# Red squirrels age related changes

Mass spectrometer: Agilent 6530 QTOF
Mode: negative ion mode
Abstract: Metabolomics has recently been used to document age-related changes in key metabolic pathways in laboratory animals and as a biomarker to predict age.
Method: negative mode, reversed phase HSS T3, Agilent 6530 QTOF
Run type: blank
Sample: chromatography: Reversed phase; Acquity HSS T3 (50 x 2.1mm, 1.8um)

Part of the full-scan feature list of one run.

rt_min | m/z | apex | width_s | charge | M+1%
0.47 | 242.943 | 5.1e3 | 3 | - | -
0.47 | 166.924 | 3.3e3 | 3 | - | -
0.48 | 294.886 | 5.8e3 | 3 | - | -
0.48 | 148.949 | 4.6e3 | 4 | - | -
0.48 | 215.868 | 2.0e3 | 3 | - | -
0.49 | 392.891 | 8.2e3 | 4 | 1 | 25
0.49 | 408.870 | 6.5e3 | 3 | 1 | 20
0.49 | 538.832 | 3.4e3 | 3 | - | -
0.50 | 522.852 | 6.1e3 | 3 | 1 | 26
0.50 | 694.789 | 4.3e3 | 3 | - | -
0.50 | 292.931 | 3.8e3 | 4 | - | -
0.50 | 652.813 | 3.6e3 | 3 | - | -
0.50 | 552.843 | 3.2e3 | 3 | - | -
0.50 | 308.907 | 3.0e3 | 3 | - | -
0.50 | 824.754 | 2.6e3 | 2 | - | -
0.50 | 766.794 | 2.6e3 | 2 | 1 | 43
0.50 | 178.949 | 2.4e3 | 4 | - | -
0.50 | 438.864 | 2.3e3 | 3 | - | -
0.50 | 735.806 | 2.2e3 | 2 | - | -
0.50 | 915.762 | 2.2e3 | 2 | - | -
0.50 | 378.911 | 1.4e3 | 3 | - | -
0.50 | 568.824 | 1.3e3 | 3 | - | -
0.51 | 776.813 | 8.4e3 | 3 | 1 | 79
0.51 | 808.770 | 7.9e3 | 3 | 1 | 31
0.51 | 646.854 | 5.7e3 | 3 | 1 | 59
0.51 | 634.842 | 5.3e3 | 2 | 1 | 46
0.51 | 506.874 | 5.1e3 | 4 | 1 | 38
0.51 | 422.888 | 4.6e3 | 4 | - | -
0.51 | 906.770 | 4.2e3 | 2 | - | -
0.51 | 907.771 | 4.1e3 | 3 | - | -
0.51 | 720.823 | 3.8e3 | 2 | - | -
0.51 | 922.748 | 3.8e3 | 2 | - | -
0.51 | 536.868 | 3.4e3 | 3 | 1 | 31
0.51 | 760.834 | 3.3e3 | 5 | - | -
0.51 | 891.789 | 2.9e3 | 2 | 2 | 57
0.51 | 650.830 | 2.8e3 | 2 | - | -
0.51 | 719.823 | 2.8e3 | 2 | 2 | 64
0.51 | 764.815 | 2.8e3 | 2 | 2 | 57
0.51 | 899.777 | 2.7e3 | 2 | - | -
0.51 | 842.792 | 2.6e3 | 2 | 2 | 68
0.51 | 727.812 | 2.5e3 | 3 | 2 | 65
0.51 | 893.788 | 2.5e3 | 4 | - | -
0.51 | 796.784 | 2.3e3 | 2 | - | -
0.51 | 785.306 | 2.3e3 | 2 | - | -
0.51 | 778.311 | 2.2e3 | 2 | - | -
0.51 | 973.752 | 2.1e3 | 2 | - | -
0.51 | 950.768 | 1.9e3 | 3 | 2 | 62
0.51 | 671.323 | 1.9e3 | 2 | - | -
0.51 | 841.793 | 1.9e3 | 2 | - | -
0.51 | 966.753 | 1.8e3 | 2 | - | -
0.51 | 836.793 | 1.8e3 | 2 | 2 | 70
0.51 | 965.760 | 1.8e3 | 2 | - | -
0.51 | 898.773 | 1.8e3 | 2 | - | -
0.51 | 895.771 | 1.7e3 | 2 | - | -
0.51 | 613.831 | 1.7e3 | 2 | - | -
0.51 | 850.285 | 1.7e3 | 2 | - | -
0.51 | 663.335 | 1.6e3 | 2 | - | -
0.51 | 908.271 | 1.6e3 | 2 | - | -
0.51 | 711.834 | 1.6e3 | 3 | - | -
0.51 | 800.782 | 1.6e3 | 2 | - | -
0.51 | 979.752 | 1.5e3 | 2 | - | -
0.51 | 971.748 | 1.5e3 | 2 | - | -
0.51 | 833.798 | 1.5e3 | 2 | - | -
0.51 | 115.990 | 1.5e3 | 5 | - | -
0.51 | 729.812 | 1.5e3 | 2 | - | -
0.51 | 851.283 | 1.5e3 | 2 | 2 | 102
0.51 | 781.801 | 1.5e3 | 3 | - | -
0.51 | 787.795 | 1.5e3 | 2 | - | -
0.51 | 707.826 | 1.4e3 | 3 | - | -
0.51 | 723.803 | 1.3e3 | 2 | - | -
0.51 | 71.000 | 1.3e3 | 4 | - | -
0.51 | 731.812 | 1.3e3 | 2 | - | -
0.51 | 845.783 | 1.3e3 | 2 | - | -
0.52 | 388.939 | 8.2e3 | 3 | 1 | 35
0.52 | 387.940 | 6.7e3 | 3 | - | -
0.52 | 130.966 | 6.2e3 | 5 | - | -
0.52 | 406.913 | 4.8e3 | 3 | - | -
0.52 | 762.828 | 4.0e3 | 3 | 1 | 69
0.52 | 500.920 | 3.6e3 | 3 | - | -
0.52 | 761.833 | 3.5e3 | 4 | - | -
0.52 | 504.883 | 3.3e3 | 3 | - | -
0.52 | 619.862 | 2.8e3 | 2 | - | -
0.52 | 376.914 | 2.8e3 | 4 | - | -
0.52 | 834.801 | 2.7e3 | 2 | 2 | 68
0.52 | 890.794 | 2.7e3 | 4 | - | -
0.52 | 769.817 | 2.7e3 | 3 | 2 | 67
0.52 | 750.812 | 2.5e3 | 2 | 1 | 55
0.52 | 770.815 | 2.4e3 | 2 | - | -
0.52 | 974.761 | 2.2e3 | 3 | - | -
0.52 | 748.824 | 2.2e3 | 2 | - | -
0.52 | 958.767 | 2.1e3 | 2 | - | -
0.52 | 826.805 | 2.0e3 | 2 | 2 | 65
0.52 | 777.310 | 2.0e3 | 2 | - | -
0.52 | 116.987 | 1.7e3 | 4 | - | -
0.52 | 883.794 | 1.7e3 | 2 | - | -
0.52 | 631.877 | 1.7e3 | 3 | - | -
0.52 | 880.781 | 1.5e3 | 2 | - | -
0.52 | 822.305 | 1.3e3 | 2 | - | -
0.52 | 749.816 | 1.3e3 | 3 | - | -
0.52 | 600.863 | 8.5e3 | 2 | - | -
